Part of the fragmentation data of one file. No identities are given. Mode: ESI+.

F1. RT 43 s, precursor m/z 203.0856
102.0914 17
203.0821 100

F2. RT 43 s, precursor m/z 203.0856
102.0914 15
203.0823 100

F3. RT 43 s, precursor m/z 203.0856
202.0875 18
202.0900 16
203.0856 100

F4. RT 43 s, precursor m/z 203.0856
62.0601 37
102.0914 65
103.0948 33
203.0823 100

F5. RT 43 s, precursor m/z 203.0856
62.0601 23
102.0913 45
103.0950 24
203.0822 100

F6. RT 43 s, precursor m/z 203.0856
62.0601 21
102.0913 36
103.0948 20
203.0822 100

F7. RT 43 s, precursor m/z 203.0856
62.0601 18
102.0914 29
103.0948 17
203.0824 100

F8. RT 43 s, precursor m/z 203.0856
102.0914 13
203.0823 100

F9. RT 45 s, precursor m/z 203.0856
62.0601 62
85.0648 18
102.0913 100
103.0947 50
203.0821 77

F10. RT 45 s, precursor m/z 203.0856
62.0601 41
102.0914 68
103.0948 35
203.0821 100

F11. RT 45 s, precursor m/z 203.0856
62.0601 38
102.0913 55
103.0948 28
203.0821 100

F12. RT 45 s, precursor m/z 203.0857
62.0601 13
102.0912 26
203.0823 100

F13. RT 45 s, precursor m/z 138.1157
44.0486 1
46.0643 3
47.0532 9
74.0867 3
91.1069 11
91.1133 2
92.1103 100
138.1153 1

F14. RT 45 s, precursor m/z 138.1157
47.0533 9
74.0867 4
91.1070 14
92.1103 100

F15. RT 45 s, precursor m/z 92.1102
44.0486 12
46.0643 19
47.0532 55
74.0867 26
92.1102 100

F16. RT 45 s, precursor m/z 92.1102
44.0487 12
46.0643 29
47.0533 57
74.0867 18
92.1103 100

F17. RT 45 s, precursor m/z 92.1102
44.0486 15
47.0532 47
74.0867 53
92.1102 100

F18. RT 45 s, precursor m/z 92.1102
46.0643 27
47.0532 65
92.1102 100

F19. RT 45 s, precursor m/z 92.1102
47.0532 57
92.1102 100

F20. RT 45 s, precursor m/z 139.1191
46.0643 1
47.0532 6
74.0867 5
92.1102 100
139.1191 13

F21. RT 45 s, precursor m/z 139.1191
46.0644 2
47.0532 7
74.0867 2
92.1102 100
139.1191 11

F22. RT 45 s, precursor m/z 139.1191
44.0487 1
46.0643 1
47.0532 7
74.0866 9
77.0274 1
92.1102 100
139.1192 10

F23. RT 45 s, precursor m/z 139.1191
46.0643 2
47.0532 8
74.0866 4
77.0273 1
92.1102 100
139.1192 10

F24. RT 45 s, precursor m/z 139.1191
47.0532 9
74.0866 4
92.1102 100
139.1193 9

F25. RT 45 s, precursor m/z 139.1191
47.0532 8
74.0867 5
92.1102 100
139.1192 9

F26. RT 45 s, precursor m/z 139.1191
47.0532 8
92.1102 100
139.1194 11

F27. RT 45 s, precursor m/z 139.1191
47.0532 7
92.1102 100
139.1194 12

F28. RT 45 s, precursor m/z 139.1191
92.1102 100
139.1196 11

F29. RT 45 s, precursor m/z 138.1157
44.0487 1
46.0643 2
47.0532 9
74.0867 3
91.1069 11
91.1134 2
92.1103 100
138.1151 1

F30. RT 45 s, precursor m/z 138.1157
44.0486 1
46.0643 2
47.0532 8
74.0867 5
91.1069 10
91.1133 2
92.1103 100
138.1152 1
